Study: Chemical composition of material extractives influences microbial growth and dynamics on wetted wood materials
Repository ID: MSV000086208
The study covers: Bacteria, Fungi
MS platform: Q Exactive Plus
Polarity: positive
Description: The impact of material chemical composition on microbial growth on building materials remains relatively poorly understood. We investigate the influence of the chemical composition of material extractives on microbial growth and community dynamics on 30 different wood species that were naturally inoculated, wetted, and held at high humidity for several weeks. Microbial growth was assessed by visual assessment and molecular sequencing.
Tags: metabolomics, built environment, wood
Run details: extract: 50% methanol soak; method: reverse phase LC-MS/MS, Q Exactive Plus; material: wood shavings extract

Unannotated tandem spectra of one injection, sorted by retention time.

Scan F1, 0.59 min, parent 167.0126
{59.0493, 54} | {73.0646, 150} | {84.9595, 999} | {85.9452, 48} | {105.9628, 57} | {108.9611, 71} | {125.9641, 47} | {125.9858, 53} | {126.9716, 111} | {142.9666, 46}.

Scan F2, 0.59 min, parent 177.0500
{72.9371, 88} | {96.9608, 318} | {97.9687, 168} | {113.9636, 474} | {114.9715, 93} | {117.9345, 134} | {118.0317, 69} | {128.9505, 325} | {130.9663, 70} | {130.9787, 105} | {135.9453, 100} | {141.9585, 307} | {149.0231, 999} | {158.9611, 67}.

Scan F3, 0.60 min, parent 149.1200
{59.0493, 515} | {72.9370, 124} | {73.0647, 999} | {74.0678, 44} | {89.9397, 167} | {96.0330, 46} | {104.0084, 101} | {105.0331, 62} | {113.9635, 234} | {121.0283, 206} | {122.0189, 61} | {130.9662, 246} | {131.9296, 78} | {132.0034, 232}.

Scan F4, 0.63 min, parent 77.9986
{56.9649, 55} | {61.0109, 336} | {63.9978, 999}.

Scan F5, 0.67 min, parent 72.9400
{52.9597, 203} | {55.0544, 999} | {55.3383, 211} | {59.7091, 188} | {64.0571, 188} | {70.4646, 232} | {72.9371, 399}.

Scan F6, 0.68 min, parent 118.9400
{56.9424, 348} | {56.9649, 98} | {72.9370, 545} | {74.9527, 124} | {75.0260, 149} | {76.9329, 75} | {78.9984, 91} | {88.0041, 130} | {90.9475, 220} | {91.0540, 999} | {102.0129, 104} | {113.9635, 347} | {115.9639, 305} | {118.9425, 148}.

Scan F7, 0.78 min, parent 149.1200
{59.0493, 604} | {72.9370, 101} | {73.0647, 999} | {89.9398, 177} | {104.0085, 106} | {105.0330, 75} | {112.9556, 50} | {113.9403, 54} | {113.9635, 189} | {121.0283, 220} | {122.0189, 79} | {130.9663, 258} | {131.9298, 77} | {132.0034, 290}.

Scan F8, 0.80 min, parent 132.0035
{72.9370, 999} | {75.0260, 41} | {78.9988, 47} | {88.0041, 71} | {90.9476, 88} | {113.9636, 755} | {115.9640, 110} | {117.9595, 50} | {127.9790, 48}.

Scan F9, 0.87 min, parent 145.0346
{68.9821, 84} | {82.0137, 180} | {84.9596, 999} | {86.9926, 61} | {110.0086, 663} | {128.0191, 163}.

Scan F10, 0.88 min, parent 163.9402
{82.0137, 999} | {83.0142, 46} | {84.9596, 146} | {100.0243, 225} | {114.0399, 40} | {127.0240, 41} | {145.0344, 138} | {145.0647, 230} | {146.0356, 44} | {146.0682, 40}.

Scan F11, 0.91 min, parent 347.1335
{75.0260, 999} | {84.9594, 101} | {93.0366, 79} | {117.0735, 144} | {186.9229, 57} | {198.9402, 195} | {202.8944, 88} | {214.9172, 624} | {216.9504, 151} | {232.9270, 77} | {235.0077, 74} | {286.2190, 429} | {287.2223, 203} | {304.2296, 236}.

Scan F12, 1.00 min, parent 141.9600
{61.0074, 86} | {70.0125, 119} | {79.0178, 42} | {82.0136, 999} | {83.0142, 232} | {84.0112, 190} | {100.0242, 160}.

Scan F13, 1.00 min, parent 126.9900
{56.9650, 59} | {68.9821, 723} | {82.0136, 999} | {84.9595, 872} | {86.9925, 239} | {100.0241, 130} | {110.0085, 846}.

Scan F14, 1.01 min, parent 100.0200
{56.9650, 999} | {61.0074, 410} | {70.0125, 461} | {70.9804, 47} | {79.0177, 164} | {82.0136, 96}.

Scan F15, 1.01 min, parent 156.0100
{56.9650, 999} | {68.9821, 105} | {70.9804, 63} | {72.9371, 177} | {82.0137, 217} | {84.9596, 95} | {86.9927, 54} | {97.0008, 61} | {97.9912, 235} | {110.0085, 502} | {110.0712, 119} | {111.0094, 54} | {113.9635, 380} | {128.0191, 127}.

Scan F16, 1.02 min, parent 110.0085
{56.9650, 990} | {61.0074, 903} | {68.9819, 42} | {70.0126, 999} | {79.0177, 441}.

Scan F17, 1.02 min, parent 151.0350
{66.0189, 62} | {68.9821, 302} | {82.0137, 534} | {83.0142, 60} | {86.9927, 77} | {100.0242, 51} | {110.0085, 999} | {111.0093, 125} | {114.9875, 105} | {128.0190, 174}.

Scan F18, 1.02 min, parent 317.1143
{84.9595, 472} | {170.9450, 201} | {186.9230, 264} | {188.9555, 82} | {198.9394, 825} | {200.9732, 221} | {202.8951, 99} | {214.9172, 999} | {216.9502, 697} | {228.9868, 293} | {230.8901, 350} | {232.9281, 218} | {234.8826, 67} | {252.8943, 67}.

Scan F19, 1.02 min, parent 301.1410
{84.9596, 289} | {186.9230, 152} | {190.9155, 174} | {198.9400, 209} | {200.9727, 74} | {214.9172, 999} | {216.9502, 164} | {218.9101, 851} | {218.9472, 126} | {231.0192, 284} | {232.0208, 163} | {232.9255, 186} | {236.9204, 237} | {301.1405, 257}.

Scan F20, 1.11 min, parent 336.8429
{53.9369, 48} | {63.9935, 43} | {88.0865, 106} | {90.9764, 68} | {98.8711, 49} | {105.9048, 51} | {122.9243, 999} | {204.1029, 59} | {250.1077, 331} | {325.3965, 62}.

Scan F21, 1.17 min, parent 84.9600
{56.9650, 999} | {68.0494, 57} | {69.0335, 86} | {84.9595, 640}.

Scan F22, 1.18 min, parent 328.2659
{75.0259, 999} | {93.0361, 49} | {98.9840, 762} | {117.0728, 148} | {122.9244, 51} | {124.9228, 241} | {180.1010, 65} | {198.1238, 148} | {246.8617, 64} | {286.2178, 74} | {304.2276, 47}.

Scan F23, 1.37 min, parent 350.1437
{135.0437, 186} | {139.0387, 323} | {152.0703, 999} | {163.0385, 90} | {175.1184, 125} | {181.0491, 646} | {195.0763, 94} | {198.0757, 565}.

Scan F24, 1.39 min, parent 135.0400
{73.0647, 999} | {89.0595, 210} | {107.0489, 184} | {135.0439, 179}.

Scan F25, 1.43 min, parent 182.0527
{93.0334, 78} | {97.9686, 68} | {107.0489, 57} | {111.0439, 350} | {113.9635, 227} | {123.0438, 61} | {135.0438, 342} | {136.0473, 60} | {136.0755, 177} | {139.0387, 999} | {140.0420, 172} | {141.9584, 85} | {163.0387, 131} | {165.0545, 58}.

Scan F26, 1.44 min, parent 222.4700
{149.0231, 365} | {175.0624, 75} | {176.0704, 153} | {177.0542, 74} | {204.0653, 999} | {205.0689, 157}.

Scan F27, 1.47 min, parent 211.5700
{164.0704, 180} | {165.0739, 999} | {166.0756, 94}.

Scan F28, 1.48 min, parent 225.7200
{153.0743, 59} | {162.0630, 154} | {178.0862, 168} | {179.0896, 999} | {180.0900, 97} | {181.1052, 206}.

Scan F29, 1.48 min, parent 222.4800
{149.0231, 522} | {175.0628, 66} | {176.0701, 218} | {177.0542, 95} | {204.0652, 999} | {205.0689, 165}.

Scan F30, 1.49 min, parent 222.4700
{149.0232, 458} | {175.0624, 67} | {176.0706, 206} | {177.0543, 75} | {204.0654, 999} | {205.0688, 141}.
